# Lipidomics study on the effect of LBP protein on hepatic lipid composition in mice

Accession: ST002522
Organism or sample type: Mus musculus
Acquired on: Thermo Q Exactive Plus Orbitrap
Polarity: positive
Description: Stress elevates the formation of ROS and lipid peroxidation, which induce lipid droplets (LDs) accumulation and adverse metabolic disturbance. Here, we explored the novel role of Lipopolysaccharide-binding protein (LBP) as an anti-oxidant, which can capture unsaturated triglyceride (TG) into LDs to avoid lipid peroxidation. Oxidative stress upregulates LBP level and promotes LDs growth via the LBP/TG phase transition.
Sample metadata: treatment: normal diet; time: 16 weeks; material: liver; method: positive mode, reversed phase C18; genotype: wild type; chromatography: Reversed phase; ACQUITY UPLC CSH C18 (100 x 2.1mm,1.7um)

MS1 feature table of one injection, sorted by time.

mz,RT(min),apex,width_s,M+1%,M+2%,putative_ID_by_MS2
603.537,9.20,5.0e6,5,40,-,
863.568,9.20,1.9e6,6,-,-,
758.572,9.23,1.4e9,6,47,12,C42H81NO8P+
780.554,9.23,5.9e7,9,48,-,C42H80NO8P [M+Na]+
1516.135,9.23,3.3e7,5,95,42,
1159.337,9.23,3.2e6,6,155,-,
1528.124,9.23,2.9e6,5,-,-,
301.547,9.23,2.4e6,6,-,-,
1148.847,9.23,1.7e6,5,-,-,
1528.622,9.23,1.6e6,5,-,-,
1570.108,9.23,1.5e6,6,110,-,
802.609,9.23,1.4e6,9,54,-,
1538.118,9.24,8.1e6,6,85,52,
769.563,9.24,4.1e6,6,99,-,
778.047,9.24,1.7e6,6,-,-,
1198.309,9.24,1.4e6,6,124,-,
781.056,9.27,5.4e6,9,23,-,
848.542,9.27,4.6e6,10,48,-,
842.525,9.27,1.2e6,9,63,-,
820.588,9.29,3.5e6,6,49,-,C47H82NO8P [M+H]+
834.603,9.29,2.2e6,6,55,41,PC 40:6; C48H84NO8P [M+H]+
705.593,9.31,2.0e6,7,37,-,C39H82N2O6P+
793.560,9.31,1.7e6,9,98,-,
784.588,9.33,1.4e8,7,50,13,
806.570,9.33,2.2e7,8,48,-,
874.557,9.33,1.6e6,8,67,-,
740.525,9.35,5.0e7,7,46,12,PE 36:4; C41H74NO8P [M+H]+
762.507,9.35,9.1e6,7,38,-,C41H74NO8P [M+Na]+
822.544,9.35,2.8e6,8,51,21,
1480.040,9.35,1.2e6,4,69,-,
784.495,9.38,2.0e6,7,43,13,
796.588,9.44,1.9e6,7,48,-,
810.503,9.44,1.6e6,7,51,-,
766.541,9.46,3.1e7,7,48,13,PE 38:5; C43H76NO8P [M+H]+
788.520,9.46,5.4e6,7,46,13,
720.557,9.46,1.3e6,7,43,-,C39H79NO8P+
808.587,9.49,1.5e7,8,53,-,
906.610,9.49,6.0e6,7,55,17,PI 38:3; C47H85O13P [M+NH4]+
629.553,9.49,4.2e6,7,43,10,
830.570,9.49,2.9e6,8,44,-,
889.583,9.49,1.9e6,7,57,16,
911.565,9.51,2.8e6,7,54,17,
784.588,9.53,7.8e7,7,49,14,
806.570,9.53,1.3e7,7,50,-,
822.544,9.53,2.0e6,7,46,16,
874.558,9.53,1.4e6,7,51,18,
716.525,9.58,2.5e7,7,44,11,PE 34:2; C39H74NO8P [M+H]+
746.573,9.58,6.4e6,7,45,11,C41H80NO8P [M+H]+
738.508,9.58,4.9e6,7,42,-,C39H74NO8P [M+Na]+
748.531,9.58,1.9e6,7,53,13,
760.490,9.58,1.5e6,7,47,-,
810.604,9.62,8.6e6,10,54,15,C46H84NO8P [M+H]+
796.588,9.62,4.1e6,7,49,14,C45H83NO8P+
832.585,9.62,1.6e6,15,51,-,
742.542,9.67,1.1e7,7,47,12,PE 36:3; C41H76NO8P [M+H]+
764.524,9.67,3.3e6,7,44,-,C41H76NO8P [M+Na]+
786.506,9.67,1.2e6,8,49,-,
768.594,9.76,1.9e6,7,48,13,C44H83NO7P+
766.542,9.78,2.6e6,10,49,-,PE 38:5; C43H76NO8P [M+H]+
794.610,9.81,2.2e6,7,52,13,C46H84NO7P [M+H]+
772.589,9.83,7.2e6,7,47,13,C43H82NO8P [M+H]+
834.604,9.88,6.0e7,7,55,15,C48H84NO8P [M+H]+
810.605,9.88,3.9e6,7,48,14,C46H84NO8P [M+H]+
906.611,9.88,1.7e6,7,51,17,PI 38:3; C47H85O13P [M+NH4]+
629.554,9.88,1.2e6,7,47,11,
856.586,9.90,1.0e7,7,53,15,C48H84NNaO8P+
860.620,9.90,1.6e6,6,59,15,
924.574,9.90,1.5e6,7,53,13,
872.560,9.90,1.4e6,7,54,27,
724.531,9.92,2.9e6,7,47,12,
768.557,9.97,1.5e6,7,44,-,
754.542,9.97,1.3e6,7,50,-,PE 37:4; C42H76NO8P [M+H]+
687.499,9.99,4.0e6,7,48,12,
682.544,9.99,2.7e6,6,46,11,DG 40:8; C43H68O5 [M+NH4]+
703.474,9.99,1.6e6,7,49,16,
734.573,10.06,4.8e7,7,45,11,
756.555,10.06,6.7e6,7,44,-,
824.543,10.06,1.3e6,7,49,16,
731.610,10.11,3.4e6,7,41,-,C41H84N2O6P+
610.187,10.13,8.9e6,7,57,38,
782.570,10.15,6.3e7,8,46,12,
783.071,10.15,7.1e6,7,12,-,
850.558,10.15,6.9e6,8,52,12,
798.544,10.15,5.5e6,8,55,19,
1542.149,10.15,5.3e6,7,103,48,
1162.361,10.15,3.0e6,7,139,-,
771.578,10.15,2.8e6,7,108,-,
760.588,10.17,7.0e8,8,47,12,C42H82NO8P [M+H]+
1520.168,10.17,9.0e6,5,98,51,
813.555,10.17,1.2e6,8,53,-,
1571.186,10.19,2.5e6,4,-,-,
796.585,10.19,1.4e6,7,-,-,
810.603,10.22,2.4e8,7,51,14,C46H84NO8P [M+H]+
792.557,10.22,2.4e7,8,52,12,PE 40:6; C45H78NO8P [M+H]+
814.538,10.22,5.2e6,7,43,11,
807.578,10.22,3.7e6,5,92,-,
202.648,10.22,2.9e6,7,15,-,
202.898,10.22,1.5e6,7,-,-,
1592.165,10.22,1.4e6,5,94,62,
832.586,10.24,2.6e7,7,52,15,C46H84NO8P [M+Na]+
836.619,10.24,8.5e6,5,52,16,
848.560,10.24,3.0e6,7,51,-,C46H84KNO8P+
900.574,10.24,2.2e6,8,51,19,
202.654,10.24,1.4e6,7,-,-,
833.087,10.24,1.3e6,5,-,-,
808.585,10.26,5.9e6,9,48,-,
494.568,10.31,1.6e7,7,38,7,
663.499,10.35,2.3e6,7,41,-,
560.504,10.35,1.2e6,5,34,-,
658.544,10.37,1.7e6,7,48,-,DG 38:6; C41H68O5 [M+NH4]+
812.619,10.42,1.0e7,7,54,13,C46H87NO8P+
786.604,10.44,3.6e8,7,49,13,C44H85NO8P+
808.585,10.44,5.0e7,7,48,-,
663.457,10.44,2.5e7,5,44,12,
708.515,10.44,1.6e7,7,52,14,
680.483,10.44,1.0e7,5,47,10,
876.573,10.44,6.4e6,7,50,16,
685.439,10.44,5.1e6,7,46,11,
824.560,10.44,5.0e6,7,49,22,
809.087,10.44,4.4e6,7,22,-,
1572.199,10.44,2.2e6,5,98,41,
608.528,10.44,2.1e6,7,44,13,
1594.179,10.44,2.1e6,5,109,54,
613.483,10.44,1.5e6,12,45,14,
834.602,10.44,1.4e6,8,46,-,
736.546,10.44,1.4e6,8,64,14,
1202.387,10.44,1.4e6,5,-,-,
797.592,10.44,1.3e6,7,108,-,
764.577,10.46,1.8e7,8,52,12,
750.562,10.46,1.3e7,8,48,16,
701.412,10.46,1.8e6,7,39,19,
707.494,10.46,1.5e6,8,-,-,
718.542,10.50,6.0e6,8,45,12,PE 34:1; C39H76NO8P [M+H]+
740.524,10.50,1.3e6,8,35,-,C39H76NO8P [M+Na]+
790.538,10.55,2.0e7,7,49,12,
812.521,10.55,3.9e6,8,47,14,
1558.087,10.55,2.1e6,7,99,54,
768.557,10.57,1.1e8,7,48,13,
1536.105,10.57,3.6e6,7,103,54,
794.573,10.57,2.5e6,6,57,26,PE 40:5; C45H80NO8P [M+H]+
806.511,10.57,1.9e6,7,46,21,
655.473,10.65,3.5e6,7,39,12,
639.499,10.67,1.2e7,7,44,11,
634.544,10.67,6.9e6,7,43,10,
662.576,10.67,1.4e6,7,49,14,
836.620,10.69,4.6e6,7,50,19,
1482.910,10.69,2.0e6,7,80,39,
1504.893,10.69,1.7e6,5,85,44,
774.932,10.69,1.1e6,5,84,-,
812.620,10.74,2.5e7,7,52,15,C46H87NO8P+
834.602,10.74,4.6e6,7,53,-,
1456.894,10.76,4.4e6,7,78,37,
1478.876,10.76,3.7e6,6,83,36,
774.604,10.76,3.7e6,7,51,12,
1473.920,10.76,1.3e6,7,84,39,
761.925,10.76,1.3e6,7,82,-,
744.557,10.78,1.7e7,7,47,12,
766.539,10.78,3.5e6,7,46,-,
776.562,10.78,1.1e6,7,51,-,C45H79NO7P+
720.594,10.81,1.9e6,7,44,11,C40H83NO7P+
824.620,10.81,1.2e6,7,54,16,C47H86NO8P [M+H]+
800.620,10.81,1.1e6,10,47,15,C45H86NO8P [M+H]+
746.610,10.88,2.4e6,8,45,12,
663.500,10.90,1.4e6,7,44,-,
689.516,10.95,2.9e6,7,48,12,
684.561,10.95,1.8e6,7,48,15,DG 40:7; C43H70O5 [M+NH4]+
800.621,11.02,2.1e6,7,48,14,C45H86NO8P [M+H]+
794.574,11.02,1.2e6,7,47,18,PE 40:5; C45H80NO8P [M+H]+
770.574,11.06,2.9e6,6,49,12,PE 38:3; C43H80NO8P [M+H]+
838.637,11.06,1.3e6,7,53,16,
812.621,11.11,1.3e6,7,50,-,PC 38:3; C46H86NO8P [M+H]+
684.207,11.13,1.0e7,6,66,51,
752.563,11.13,1.8e6,7,47,12,
762.605,11.25,4.6e6,7,46,12,C42H84NO8P [M+H]+
785.657,11.30,2.5e6,8,50,15,C45H89N2O6P [M+H]+
639.499,11.30,2.3e6,7,43,10,
634.544,11.30,1.4e6,7,39,10,
665.515,11.32,2.2e6,7,50,10,
788.620,11.34,6.1e7,7,49,13,C44H86NO8P [M+H]+
810.602,11.34,1.0e7,7,49,13,
759.641,11.34,2.7e6,5,54,14,C43H88N2O6P+
878.590,11.34,1.7e6,7,57,14,
660.560,11.34,1.6e6,7,46,-,DG 38:5; C41H70O5 [M+NH4]+
589.483,11.34,1.3e6,7,44,-,
838.636,11.39,1.6e6,7,51,-,
811.672,11.43,2.1e6,7,54,15,C47H92N2O6P+
522.600,11.50,1.1e7,7,41,7,
615.499,11.55,1.8e7,7,41,9,
610.544,11.55,1.1e7,7,42,10,
631.473,11.55,3.7e6,6,42,12,
814.636,11.59,3.9e6,7,50,15,C46H88NO8P [M+H]+
641.515,11.62,2.6e7,7,43,10,
636.560,11.62,1.8e7,7,44,10,DG 36:3; C39H70O5 [M+NH4]+
657.489,11.62,5.5e6,7,42,13,
664.591,11.62,3.2e6,5,47,11,
746.573,11.68,2.8e6,8,43,11,
1484.928,11.82,1.9e6,7,86,41,
1506.909,11.82,1.4e6,7,86,43,
775.941,11.82,1.4e6,7,80,-,
480.516,12.10,4.4e6,7,35,6,
758.226,12.20,8.0e6,7,72,60,
480.516,12.29,1.3e6,7,34,-,
591.499,12.40,1.4e6,8,40,7,
813.688,12.43,2.0e7,7,53,14,C47H94N2O6P+
835.670,12.43,5.5e6,7,52,15,C47H93N2NaO6P+
667.531,12.48,2.2e6,7,46,10,
662.575,12.48,1.4e6,7,44,13,DG 38:4; C41H72O5 [M+NH4]+
787.672,12.50,2.5e7,7,51,13,
617.514,12.50,1.1e7,7,41,8,
809.654,12.50,6.6e6,7,51,13,
612.559,12.50,6.2e6,7,41,9,DG 34:1; C37H70O5 [M+NH4]+
633.489,12.50,2.4e6,7,40,12,
643.530,12.54,1.4e7,7,42,11,
638.575,12.54,9.9e6,7,42,11,DG 36:2; C39H72O5 [M+NH4]+
659.505,12.54,3.1e6,7,46,16,
666.607,12.54,1.6e6,7,48,10,
339.291,12.54,1.1e6,10,21,5,C21H39O3+
463.451,12.79,2.1e6,7,29,-,
269.228,12.96,1.1e6,8,22,-,
801.689,13.05,3.9e6,7,52,14,
832.245,13.12,6.0e6,7,78,67,
771.615,13.12,1.2e6,15,48,-,
859.256,13.14,1.6e6,7,84,70,
269.228,13.14,1.3e6,7,25,-,
609.669,13.28,2.3e6,7,41,10,
595.653,13.28,1.9e6,7,43,10,
566.601,13.28,1.2e6,7,-,-,
508.548,13.30,1.1e7,7,37,7,
530.530,13.30,1.9e6,6,36,7,
647.462,13.42,9.3e6,5,47,11,
619.531,13.51,2.6e6,10,39,8,
815.704,13.58,1.2e7,7,52,15,C47H96N2O6P+
837.686,13.58,2.9e6,7,54,14,
645.547,13.58,1.6e6,8,44,11,
670.614,13.81,5.3e6,7,45,10,
648.632,13.81,3.9e6,7,43,10,Cer 42:2;O2; C42H81NO3 [M+H]+
630.622,13.81,1.3e6,7,46,11,Cer 42:2;O2; C42H81NO3 [M+H-H2O]+
644.599,13.87,4.2e6,7,44,10,
622.617,13.87,2.8e6,7,46,10,Cer 40:1;O2; C40H79NO3 [M+H]+
906.264,13.92,4.7e6,6,87,76,
933.275,13.92,1.6e6,6,87,81,
524.461,14.08,1.6e6,8,50,10,
269.227,14.10,5.1e7,6,22,2,
814.675,14.24,1.9e6,7,56,17,
819.630,14.24,1.4e6,7,60,19,
536.579,14.38,7.9e6,7,40,7,
637.700,14.38,2.0e6,7,47,10,
623.685,14.38,1.7e6,7,47,9,
658.615,14.38,1.4e6,7,44,10,
558.561,14.38,1.3e6,7,41,8,
594.633,14.38,1.1e6,7,-,-,
647.562,14.52,2.0e6,8,43,9,
980.283,14.61,4.3e6,7,96,89,
1008.295,14.61,1.1e6,7,81,53,
672.630,14.84,4.2e6,7,49,11,
650.648,14.84,3.2e6,7,46,11,Cer 42:1;O2; C42H83NO3 [M+H]+
632.637,14.84,1.2e6,7,44,-,Cer 42:1;O2; C42H83NO3 [M+H-H2O]+
817.614,14.95,3.4e6,7,59,17,
812.659,14.95,3.3e6,7,61,20,
824.774,15.00,2.3e6,33,59,-,
829.729,15.02,1.8e6,33,60,18,
269.227,15.11,4.5e6,7,21,-,
1054.302,15.18,4.0e6,7,100,98,
1081.313,15.18,1.2e6,7,108,107,
1467.012,15.43,4.2e6,6,90,42,
599.506,15.43,3.4e6,7,41,9,
1471.966,15.43,1.8e6,6,92,49,
1449.985,15.43,1.2e6,6,88,42,
1128.322,15.60,3.7e6,5,112,-,
533.529,15.60,2.7e6,5,35,6,
1469.027,15.76,2.0e6,7,88,45,
868.743,15.76,1.2e6,8,63,-,
918.758,15.78,1.9e6,7,63,28,
923.714,15.78,1.3e6,7,63,17,
1473.982,15.78,1.1e6,7,79,43,
894.758,15.82,1.9e6,7,-,-,
899.712,15.82,1.3e6,7,-,-,
944.774,15.85,3.2e6,7,67,28,TG 58:10; C61H98O6 [M+NH4]+
949.729,15.85,2.2e6,7,66,23,C61H98O6 [M+Na]+
878.820,15.90,4.4e6,21,65,-,TG 52:1; C55H104O6 [M+NH4]+
883.776,15.90,2.5e6,19,63,-,C55H104O6 [M+Na]+
852.805,15.92,1.3e7,18,60,18,
1202.340,15.92,3.5e6,6,113,-,
880.834,15.92,3.4e6,21,58,16,
857.760,15.94,8.3e6,17,57,18,
873.735,15.94,1.3e6,18,59,27,
718.819,16.01,2.3e6,6,51,-,
818.726,16.06,1.6e6,7,59,21,
894.758,16.08,2.6e6,11,63,-,
899.713,16.08,1.7e6,11,61,-,
844.742,16.10,3.8e6,8,59,20,TG 50:4; C53H94O6 [M+NH4]+
849.698,16.10,2.4e6,10,57,16,
944.774,16.10,1.5e6,6,82,-,TG 58:10; C61H98O6 [M+NH4]+
949.730,16.10,1.1e6,6,71,-,
870.758,16.13,8.8e6,11,61,23,
875.713,16.13,5.9e6,11,60,20,
891.687,16.13,1.2e6,11,65,26,
1276.358,16.17,2.4e6,4,126,-,
896.773,16.20,1.2e7,7,67,29,
901.728,16.20,6.7e6,6,67,22,
917.703,16.20,1.4e6,7,52,27,
920.774,16.22,2.2e7,5,66,23,
925.729,16.22,1.2e7,7,60,24,
941.703,16.22,2.6e6,7,65,31,
1004.868,16.22,1.2e6,7,75,29,
946.789,16.24,8.3e6,7,79,-,
951.745,16.24,4.7e6,7,68,24,
974.820,16.24,1.3e6,7,61,-,
896.773,16.41,1.5e7,6,65,-,
922.789,16.41,9.8e6,6,70,41,
901.728,16.41,8.8e6,6,67,-,
927.744,16.41,5.9e6,6,65,25,
1351.377,16.41,2.6e6,6,112,82,
1350.377,16.41,1.8e6,6,-,-,
917.702,16.41,1.6e6,6,67,-,
943.718,16.41,1.2e6,7,64,-,
794.726,16.43,1.8e6,7,58,-,
768.710,16.43,1.4e6,6,54,-,
820.741,16.46,5.8e6,7,58,21,TG 48:2; C51H94O6 [M+NH4]+
825.697,16.46,2.7e6,7,61,19,
867.686,16.46,2.0e6,7,65,23,
846.757,16.48,3.9e7,5,59,18,TG 50:3; C53H96O6 [M+NH4]+
851.712,16.48,1.5e7,5,60,19,
930.850,16.48,2.1e6,5,66,25,
916.836,16.48,1.9e6,5,67,21,C58H110NO6+
746.850,16.50,2.1e6,7,52,-,
906.851,16.50,1.5e6,14,79,-,TG 54:1; C57H108O6 [M+NH4]+
872.773,16.52,1.4e8,5,62,20,
898.789,16.52,6.5e7,5,64,-,TG 54:5; C57H100O6 [M+NH4]+
877.728,16.52,3.9e7,7,60,19,
903.744,16.52,1.9e7,5,62,21,C57H100O6 [M+Na]+
926.819,16.52,7.6e6,7,69,-,
956.867,16.52,5.5e6,7,59,24,
942.852,16.52,5.3e6,7,61,21,
893.702,16.52,4.4e6,7,65,31,
908.867,16.52,3.1e6,12,63,19,
919.718,16.52,2.4e6,5,65,22,
982.883,16.52,2.3e6,7,83,25,
968.867,16.52,2.1e6,7,69,29,
1732.465,16.52,1.7e6,5,113,61,
218.190,16.52,1.6e6,5,-,-,
880.835,16.55,1.8e7,11,61,21,TG 52:0; C55H106O6 [M+NH4]+
964.930,16.55,1.4e6,12,58,21,
922.789,16.57,2.2e7,6,65,-,
927.744,16.57,8.8e6,6,70,-,
948.805,16.57,7.1e6,6,68,-,
953.761,16.57,2.6e6,7,71,-,
943.717,16.57,1.4e6,6,66,70,
885.791,16.59,5.3e6,15,-,-,C55H106O6 [M+Na]+
1425.396,16.59,1.9e6,4,98,89,
886.793,16.66,4.0e6,16,50,25,
860.774,16.66,3.8e6,6,61,21,TG 51:3; C54H98O6 [M+NH4]+
865.730,16.66,2.1e6,6,64,18,
891.745,16.66,1.4e6,7,55,19,
955.776,16.68,1.1e6,10,75,33,C61H104O6 [M+Na]+
898.790,16.71,1.6e7,6,62,-,
924.805,16.71,9.9e6,10,72,-,TG 56:6; C59H102O6 [M+NH4]+
903.745,16.71,8.4e6,6,65,-,
929.761,16.71,5.3e6,8,66,24,
919.719,16.71,1.4e6,6,59,-,
801.697,16.77,1.6e7,5,55,16,
827.713,16.77,9.4e6,5,61,-,
906.847,16.77,3.2e6,7,67,-,TG 54:1; C57H108O6 [M+NH4]+
892.836,16.77,2.8e6,5,58,-,
869.704,16.77,1.8e6,8,54,31,
817.671,16.77,1.5e6,7,-,-,
1633.439,16.77,1.3e6,7,-,-,
848.773,16.80,1.1e8,7,61,22,TG 50:2; C53H98O6 [M+NH4]+
796.742,16.80,9.8e7,5,54,16,TG 46:0; C49H94O6 [M+NH4]+
822.757,16.80,4.8e7,5,60,-,TG 48:1; C51H96O6 [M+NH4]+
853.729,16.80,1.4e7,11,61,-,
866.820,16.80,5.5e6,5,56,24,
932.866,16.80,5.2e6,7,58,21,
918.852,16.80,4.5e6,7,65,24,
1658.451,16.80,2.6e6,5,118,73,
523.474,16.80,2.3e6,5,-,-,C33H63O4+
1684.464,16.80,1.9e6,5,105,71,
551.505,16.80,1.8e6,7,38,-,
916.833,16.80,1.7e6,7,49,-,
212.190,16.80,1.1e6,7,-,-,
874.789,16.82,3.8e8,5,61,22,
900.804,16.82,1.2e8,5,67,-,
879.744,16.82,4.6e7,5,62,18,C55H100O6 [M+Na]+
905.759,16.82,1.4e7,7,65,21,
958.883,16.82,1.3e7,5,66,27,
944.867,16.82,1.2e7,5,69,22,
928.834,16.82,9.0e6,7,59,-,
895.718,16.82,5.6e6,5,57,20,
218.694,16.82,3.9e6,5,-,-,
984.899,16.82,3.8e6,5,62,19,
1736.496,16.82,3.8e6,5,132,68,
970.884,16.82,3.2e6,5,70,27,
575.505,16.82,2.6e6,5,24,-,
218.700,16.82,2.5e6,5,-,-,
218.944,16.82,2.4e6,5,-,-,
1710.480,16.82,2.1e6,7,125,85,
1762.513,16.82,1.9e6,5,104,-,
601.522,16.82,1.9e6,5,-,-,C39H70O5 [M+H-H2O]+
921.733,16.82,1.7e6,7,78,34,
915.815,16.82,1.6e6,5,-,-,
